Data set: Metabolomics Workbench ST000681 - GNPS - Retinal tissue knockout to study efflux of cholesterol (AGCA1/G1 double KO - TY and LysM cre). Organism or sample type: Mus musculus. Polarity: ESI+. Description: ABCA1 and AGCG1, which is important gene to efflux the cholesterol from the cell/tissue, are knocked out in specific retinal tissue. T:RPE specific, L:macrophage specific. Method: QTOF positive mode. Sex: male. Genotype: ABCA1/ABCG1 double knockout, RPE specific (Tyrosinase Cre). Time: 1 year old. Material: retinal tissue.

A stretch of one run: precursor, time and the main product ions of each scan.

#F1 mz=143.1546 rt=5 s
125.1021: 22
102.0866: 16
101.1048: 45
84.0788: 40
60.0416: 8
59.0592: 100
56.0481: 4
55.0517: 5

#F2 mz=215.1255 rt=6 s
215.1258: 100
208.9583: 5
198.1328: 11
180.0679: 1
175.0494: 2
173.1284: 14
173.0098: 2
173.0037: 3
172.9880: 12
167.9794: 5
155.0751: 3
154.9851: 5
154.9736: 5
149.9720: 26
143.1544: 50
143.1172: 42
143.0838: 4
131.9659: 6
131.9576: 2
131.0835: 4
131.0735: 3
123.0811: 9
114.0270: 3
113.9538: 2
112.9311: 2
97.0607: 1
89.0347: 4
59.0651: 3

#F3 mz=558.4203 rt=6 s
558.4202: 67
541.4012: 38
528.4334: 4
528.3726: 100
528.2935: 4
523.4834: 2
511.3760: 2
511.3488: 26
498.8203: 3
486.9587: 2
373.2477: 4
367.2715: 6
349.2553: 8
291.2172: 7
291.1603: 13
261.1685: 3
251.1956: 3
250.1826: 3
233.1714: 14
215.1257: 43
203.1333: 9
203.1186: 4
193.1439: 2
175.1325: 17
173.1253: 4
172.9870: 3
143.1561: 2
59.0518: 7

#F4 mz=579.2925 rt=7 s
579.2945: 9
558.4857: 1
558.4238: 32
558.3539: 2
558.3085: 4
558.2573: 1
541.4067: 4
541.3809: 3
528.3643: 18
528.3195: 3
528.2465: 3
511.3590: 2
349.2492: 1
301.1423: 100
291.1624: 2
251.1814: 2
233.1775: 3
215.1436: 1
215.1259: 2
203.1403: 1
175.1319: 2

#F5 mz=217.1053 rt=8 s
217.1085: 100
193.9986: 19
185.0883: 56
176.0238: 71
173.0848: 30
171.0003: 12
158.0120: 33
157.1353: 23
155.0695: 34
137.0598: 5
135.0004: 16
133.9776: 21
132.9941: 16
129.0555: 15
127.0486: 10
116.9857: 44
115.9999: 10
111.0458: 14
101.0616: 5
98.9758: 27
59.0600: 7

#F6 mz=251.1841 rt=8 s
251.1821: 58
238.1694: 16
238.1531: 11
221.1498: 49
217.1113: 35
217.0997: 40
196.9178: 14
196.1013: 14
180.1096: 14
176.0311: 23
154.9198: 38
149.0676: 31
149.0248: 74
128.0648: 4
121.0278: 34
59.0511: 100

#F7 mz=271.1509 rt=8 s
271.1481: 100
251.2299: 19
251.1867: 73
251.1293: 19
251.0907: 25
238.1596: 61
221.1396: 21
221.1046: 6
217.1075: 32
175.1334: 10
171.0649: 10
170.0806: 21
155.0633: 20
149.0685: 5
149.0271: 65
133.1065: 5
128.9545: 13
127.0860: 4
121.0278: 4
59.0644: 12

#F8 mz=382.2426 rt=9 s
382.2466: 23
327.2877: 22
327.1890: 26
327.1365: 13
327.0768: 100
327.0120: 17
324.2394: 55
324.2041: 45
310.2319: 30
271.1955: 16
271.1725: 16
271.1557: 19
271.1143: 45
251.1893: 30
251.0048: 47
231.1567: 25
217.1028: 32
203.1275: 32
199.0802: 25
175.1397: 27
174.9894: 25
152.0640: 33
149.0249: 24
115.0746: 28
97.0693: 14
87.0463: 35
59.0528: 18
57.0384: 19

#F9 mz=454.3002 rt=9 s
454.2981: 50
442.3359: 84
425.3075: 100
413.2549: 11
410.3292: 8
410.2746: 53
382.3068: 13
382.2823: 24
382.2516: 16
382.2296: 13
327.1460: 24
327.0812: 63
324.2333: 49
310.2270: 12
307.2089: 14
289.2014: 19
289.1693: 7
271.1860: 7
271.1519: 34
253.2113: 6
251.1807: 11
251.0465: 6
233.1719: 19
175.1310: 47
169.0954: 13
159.0713: 12
115.0797: 9
101.0640: 9

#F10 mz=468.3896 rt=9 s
454.3100: 93
454.2883: 34
451.3708: 13
442.3560: 34
442.3251: 46
442.2817: 21
425.3186: 100
425.2946: 23
410.2711: 30
410.2293: 12
382.2898: 20
382.2253: 16
327.1766: 26
327.0942: 13
327.0727: 64
327.0043: 18
324.2460: 42
324.2231: 15
283.1813: 25
271.1532: 27
251.1864: 45
233.1734: 14
175.1398: 20
175.1247: 24
174.9929: 29
173.1220: 13
133.0894: 27
87.0448: 14

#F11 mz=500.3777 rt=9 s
483.3459: 17
468.3772: 14
468.3489: 26
468.3155: 22
454.3267: 41
454.3055: 24
454.2885: 39
442.3530: 24
442.3307: 36
442.2728: 27
425.3136: 100
410.2799: 41
382.2771: 44
327.1498: 13
327.0800: 47
324.2092: 21
309.2426: 10
307.2178: 15
283.1922: 11
283.1765: 43
279.1826: 17
233.1751: 21
217.1465: 11
203.1232: 15
177.1144: 13
175.1334: 27
133.0863: 21
59.0502: 28

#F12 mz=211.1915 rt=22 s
211.1934: 15
194.1406: 20
193.1146: 29
193.0756: 22
193.0535: 2
193.0359: 2
183.0854: 6
169.9777: 100
169.0948: 38
169.0555: 13
168.1026: 3
165.0815: 21
155.0787: 12
151.1150: 4
151.1030: 5
151.0680: 13
151.0326: 3
149.0498: 14
147.1141: 9
127.0772: 4
127.0481: 26
126.0578: 2
123.1123: 4
112.8900: 53
98.9803: 8
88.1089: 70
59.0495: 5

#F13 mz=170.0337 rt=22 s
170.0326: 85
152.0224: 33
132.1032: 3
132.0790: 100
93.0561: 3
92.0479: 1
69.0723: 4

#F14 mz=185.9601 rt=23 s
185.9588: 100
170.0939: 16
170.0350: 86
169.9854: 40
152.0238: 38
132.0773: 25
126.0257: 16
126.0189: 3

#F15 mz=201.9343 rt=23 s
201.9342: 100
185.9581: 43
170.1947: 4
170.0951: 10
170.0304: 38
169.9881: 25
152.0222: 14
144.0800: 2

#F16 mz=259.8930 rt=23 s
259.8951: 11
207.1439: 2
202.0786: 1
201.9331: 100
185.9611: 29
170.1965: 1
170.0962: 7
170.0349: 16
169.9878: 10
152.0284: 3
152.0133: 1
132.0814: 4
112.8976: 9
96.9217: 2

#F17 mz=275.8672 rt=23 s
269.1758: 3
269.1387: 3
269.1185: 13
269.0955: 24
269.0778: 16
269.0438: 15
268.9961: 38
268.8318: 76
209.1139: 1
208.9494: 18
201.9354: 100
193.0428: 5
186.9957: 81
186.8253: 6
185.9628: 12
170.8517: 9
137.0654: 34
137.0434: 6
136.9449: 9
136.0604: 38
125.0631: 4
112.8920: 24

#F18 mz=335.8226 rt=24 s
317.1143: 52
317.0627: 1
316.9221: 40
301.1335: 1
300.9629: 1
300.9415: 3
238.1052: 1
237.9181: 6
236.9136: 4
235.9240: 2
234.9171: 37
218.9436: 100
202.9828: 1
201.9286: 3
156.0832: 1
156.0421: 2
139.9425: 4
139.9137: 1
138.9383: 9
137.9440: 5
136.9401: 47
114.8887: 1

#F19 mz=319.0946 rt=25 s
319.0963: 100
236.9157: 13
234.9168: 1
221.1129: 1
220.9422: 28
220.9070: 1
218.9449: 11
138.9392: 74
136.9410: 28

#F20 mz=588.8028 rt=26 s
588.8037: 36
579.3593: 9
578.9033: 61
570.8444: 11
570.8218: 9
562.9280: 20
496.9014: 12
490.8257: 43
480.9260: 75
472.8556: 22
464.9539: 10
414.9005: 12
398.9193: 25
392.9046: 13
392.8498: 12
382.9486: 11
332.8960: 12
316.9202: 100
310.8452: 16
308.8517: 18
300.9481: 58
294.8738: 28
292.8773: 42
284.9716: 8
234.9166: 38
218.9436: 58
136.9414: 38
114.8940: 7

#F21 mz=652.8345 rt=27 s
652.8346: 28
626.8638: 7
626.8259: 33
594.9042: 13
594.8766: 43
588.8114: 10
578.8984: 9
554.8489: 11
528.8450: 38
496.9022: 52
490.8251: 7
480.9241: 14
472.8574: 18
430.8635: 23
425.1340: 33
414.9076: 17
398.9250: 20
392.9153: 9
332.8948: 85
317.1214: 10
316.9200: 70
308.8501: 9
300.9444: 15
292.8773: 27
276.8936: 8
234.9181: 100
218.9424: 31
136.9401: 24

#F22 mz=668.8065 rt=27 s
668.8045: 29
652.8593: 19
652.8179: 16
627.3514: 23
626.8268: 36
594.8773: 52
586.8002: 14
570.8398: 42
554.8602: 43
528.8521: 49
512.8787: 13
496.8994: 97
490.8198: 17
488.8295: 22
472.8518: 61
456.8868: 23
430.8823: 14
425.1385: 82
414.9019: 25
398.9236: 30
332.8971: 79
316.9217: 100
308.8455: 17
300.9482: 14
292.8745: 77
234.9165: 82
218.9433: 31
136.9413: 26

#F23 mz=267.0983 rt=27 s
267.0982: 100
193.0875: 3
149.0277: 3
147.1161: 3
147.0634: 1
135.0854: 5
133.0984: 3
125.0951: 4
124.0884: 5
123.0795: 5
121.0652: 11
119.0836: 8
115.0741: 3
87.0430: 2
57.0371: 1

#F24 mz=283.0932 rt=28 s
283.0956: 91
267.1964: 4
267.1526: 34
267.1290: 15
267.0999: 100
267.0643: 9
265.1772: 5
250.1613: 4
213.1248: 3
209.1207: 2
209.0666: 4
204.9100: 3
203.1132: 3
168.9528: 7
166.9493: 3
165.0931: 3
151.0331: 2
149.0664: 6
137.0949: 7
136.9408: 2
136.0898: 2
135.0780: 12
133.0760: 2
133.0668: 5
131.0842: 2
119.0552: 5
114.9689: 2
69.0322: 3

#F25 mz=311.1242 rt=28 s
311.1281: 100
295.1867: 12
295.1326: 53
295.0911: 12
295.0152: 68
294.9330: 9
294.2051: 4
293.2120: 3
293.1700: 4
283.1330: 39
283.0996: 30
278.1296: 4
267.1505: 11
267.0975: 24
255.1235: 6
237.1127: 20
221.1254: 8
212.9701: 8
212.8715: 7
212.8416: 3
209.1179: 22
204.0958: 5
191.1032: 3
181.0554: 4
149.0957: 4
136.9392: 7
135.0815: 6
114.8937: 8

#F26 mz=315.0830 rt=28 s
315.0847: 100
311.2413: 4
311.1868: 19
311.1622: 12
311.1263: 79
311.0930: 10
311.0461: 6
295.1899: 5
295.1520: 8
295.1320: 25
295.0859: 5
295.0181: 45
294.9333: 7
294.2165: 4
283.1806: 3
283.1321: 25
283.0972: 13
267.1615: 7
267.1008: 16
255.1206: 4
237.1105: 15
213.1490: 4
212.9741: 4
212.8676: 3
209.1180: 18
153.0543: 3
136.9413: 6
59.0630: 16

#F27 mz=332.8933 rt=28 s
332.8945: 12
327.1829: 5
327.1232: 58
327.0818: 9
327.0536: 2
315.2029: 3
315.1761: 7
315.1202: 8
315.0840: 28
311.1720: 4
311.1275: 22
311.0878: 4
295.1935: 3
295.1515: 3
295.1301: 3
295.1115: 3
295.0160: 11
283.1317: 4
283.0921: 2
267.0941: 2
255.1202: 2
251.1163: 3
251.0606: 3
234.9180: 65
229.1431: 3
209.1242: 3
197.0584: 2
136.9407: 100

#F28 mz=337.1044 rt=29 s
337.1083: 74
333.1579: 30
333.1127: 16
333.0436: 5
332.8996: 24
327.2527: 7
327.1620: 20
327.1244: 82
327.0749: 8
315.1789: 8
315.1587: 10
315.0859: 51
311.1857: 6
311.1334: 29
295.1331: 8
295.0133: 20
283.0979: 12
267.0962: 6
255.1382: 5
255.0979: 5
251.1035: 5
238.9133: 5
234.9174: 100
176.8737: 8
140.9350: 5
138.9384: 6
136.9409: 34
59.0637: 17

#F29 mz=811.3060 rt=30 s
811.3109: 15
469.1632: 3
453.1690: 11
425.1371: 100
423.7881: 1

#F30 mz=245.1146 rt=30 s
245.1153: 20
239.2054: 3
239.1701: 2
239.1556: 4
239.1295: 13
239.1066: 2
239.0784: 2
221.1940: 2
221.0996: 2
213.1909: 6
213.1519: 3
213.1062: 5
210.1587: 4
199.1143: 2
195.1376: 4
193.1666: 2
171.1076: 3
167.1429: 2
165.0892: 3
163.0759: 100
159.1153: 3
151.1128: 2
143.1051: 2
139.0741: 3
135.0806: 4
125.0962: 2
125.0609: 2
109.1099: 2

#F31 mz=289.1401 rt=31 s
289.1372: 50
281.2077: 7
281.1651: 29
281.1393: 44
281.1166: 25
281.0832: 5
277.1812: 7
277.1351: 8
277.0852: 100
272.2021: 6
271.1827: 7
254.1828: 5
245.1939: 4
245.1277: 6
245.1088: 6
239.1657: 4
239.1209: 4
207.1322: 7
207.0951: 7
163.0726: 7
157.1008: 4
151.0294: 33
150.0267: 29
149.0240: 13
147.0652: 8
139.1168: 5
135.0818: 32
133.0632: 4

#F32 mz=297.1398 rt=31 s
289.1703: 13
289.1414: 52
289.1142: 8
289.0855: 19
281.1473: 54
281.1162: 29
281.0841: 10
280.1646: 8
280.1170: 6
279.1296: 7
277.1793: 7
277.1438: 5
277.0840: 100
271.1927: 6
245.1155: 13
239.1297: 8
206.0911: 13
203.0872: 5
179.1011: 8
163.0751: 6
160.9023: 8
151.0299: 15
150.0267: 58
149.0245: 59
147.0922: 5
135.0832: 14
133.0652: 69
122.0371: 5

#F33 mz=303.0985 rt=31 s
297.2135: 89
297.1635: 37
297.1432: 60
297.1169: 56
296.9164: 11
289.1384: 82
289.1071: 15
289.0786: 25
286.2238: 10
281.1308: 91
280.1585: 14
279.2361: 12
277.0834: 100
263.2022: 9
253.1701: 13
253.1494: 11
245.1140: 16
239.1321: 10
206.0841: 10
175.1237: 12
163.0747: 10
160.9001: 13
151.0288: 25
150.0260: 45
149.0220: 55
138.9381: 33
136.9380: 23
133.0644: 27

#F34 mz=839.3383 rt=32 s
839.3395: 29
455.1697: 6
453.1673: 100
451.7313: 1
425.1361: 48

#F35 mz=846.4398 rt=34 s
846.4413: 40
432.2371: 55
430.8664: 1
415.2107: 100
413.8948: 2
397.2006: 4
295.1177: 4
281.1385: 13
135.0805: 5
119.0856: 14

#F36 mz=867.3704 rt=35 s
867.3700: 27
455.2097: 1
455.0623: 11
454.8816: 21
454.7212: 24
454.3942: 27
454.2527: 6
454.0574: 20
453.1658: 100
451.7296: 6
437.1919: 1

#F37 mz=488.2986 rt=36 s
488.3009: 22
485.2684: 4
485.2069: 1
485.1531: 2
473.2650: 100
437.1932: 14
119.0872: 1
74.0991: 13

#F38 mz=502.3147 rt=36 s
502.3164: 100
500.7221: 1
488.3014: 9
485.2598: 2
485.2017: 1
473.2660: 31
460.2729: 1
437.1980: 4
415.2151: 1
119.0862: 1
88.1139: 56
88.0765: 1

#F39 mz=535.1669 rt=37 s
535.1655: 9
516.3325: 40
502.3186: 90
488.2995: 5
473.2632: 11
453.1682: 100
437.1920: 5

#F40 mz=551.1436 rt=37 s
551.1492: 4
535.3323: 2
535.1666: 4
516.3311: 13
502.3156: 29
488.2968: 1
473.2704: 3
453.1687: 100
437.1980: 3

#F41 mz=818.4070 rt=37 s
818.4167: 25
551.3221: 13
551.1386: 5
535.1735: 3
516.3317: 10
502.3154: 21
473.2592: 2
453.1680: 100
437.1993: 2
432.2383: 64
415.2116: 98
413.8941: 1
404.2085: 17
387.1821: 29
295.1197: 1
281.1408: 5
267.1236: 2
135.0804: 3
119.0867: 14

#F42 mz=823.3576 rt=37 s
823.3654: 26
818.4136: 19
551.3179: 6
551.1479: 1
535.1680: 1
516.3279: 4
502.3152: 10
453.1687: 48
437.1936: 60
432.2392: 45
415.2124: 100
409.2042: 1
409.1617: 12
404.2075: 13
397.2084: 1
387.1811: 29
295.1184: 1
281.1387: 7
267.1206: 3
135.0825: 2
119.0864: 4

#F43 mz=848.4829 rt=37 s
823.3723: 5
818.4159: 3
453.1694: 5
437.1948: 13
434.2451: 47
433.2424: 68
432.2382: 49
417.2186: 68
416.2152: 100
415.2115: 76
409.1641: 3
398.2053: 1
397.2028: 1
387.1784: 2
296.1223: 1
295.1166: 2
283.1422: 2
282.1416: 5
281.1383: 6
136.0836: 1
135.0808: 3
120.0893: 6
119.0860: 13

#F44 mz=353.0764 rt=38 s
353.0801: 17
332.1503: 3
315.1250: 13
149.0596: 100

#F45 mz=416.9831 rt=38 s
399.2075: 1
387.1924: 48
353.0818: 9
332.1483: 1
331.1326: 47
315.1251: 5
297.1263: 1
283.1457: 3
282.1424: 2
281.1374: 1
275.0669: 5
231.0771: 3
227.0486: 1
175.0166: 19
149.0627: 2
137.0861: 2
136.0843: 6
135.0802: 11
134.0691: 1
133.0651: 3
129.0545: 1
121.0928: 19
120.0897: 68
119.0864: 100
118.0731: 1
117.0698: 2
107.0876: 1
91.0546: 1

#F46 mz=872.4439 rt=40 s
751.3109: 11
458.2310: 3
458.1749: 10
457.1730: 26
456.1723: 29
455.1648: 20
454.1731: 5
453.1674: 38
441.2078: 4
437.1942: 100
432.2380: 3
415.2115: 5
337.1055: 7

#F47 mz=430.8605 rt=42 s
415.2082: 2
414.2000: 7
413.2050: 2
397.3141: 2
397.2023: 100
397.0933: 1
396.1956: 2
297.1331: 51
281.1358: 1
280.1268: 3
279.1227: 15
264.1320: 2
263.1299: 5
199.1110: 2
171.1157: 1
151.0745: 4
147.0659: 2
135.0797: 4
134.0679: 2
133.0648: 96
129.0558: 3
120.0891: 2
119.0855: 9

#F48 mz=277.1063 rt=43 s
277.1076: 28
271.2891: 19
271.2223: 100
271.1880: 32
271.1653: 25
271.1494: 30
271.1315: 13
271.1034: 5
253.2249: 20
253.1764: 7
239.1605: 21
235.1981: 8
225.2184: 9
221.1945: 6
221.1178: 14
217.1933: 16
211.1579: 12
207.2056: 7
193.1286: 8
189.1270: 6
153.1271: 7
151.1501: 6
147.1152: 7
147.0818: 5
143.0876: 6
142.0823: 5
137.0981: 6
133.0643: 60

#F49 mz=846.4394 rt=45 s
846.4420: 35
432.2372: 51
430.8645: 1
415.2105: 100
413.8945: 2
397.2008: 4
295.1172: 3
281.1381: 14
135.0803: 6
119.0855: 17

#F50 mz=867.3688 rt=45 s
867.3718: 37
455.0641: 2
454.8824: 8
454.7222: 5
454.3943: 8
454.2505: 4
454.0579: 4
453.1668: 100
451.7288: 4
415.2122: 3

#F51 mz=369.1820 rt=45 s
369.1856: 77
313.1541: 3
313.1211: 100
257.0580: 26
175.0337: 2
175.0180: 11
147.1243: 3
133.0638: 5
129.0734: 3
128.0665: 5
119.0863: 4
105.0742: 1
83.0515: 18
57.0732: 5
55.0572: 10
53.0401: 2
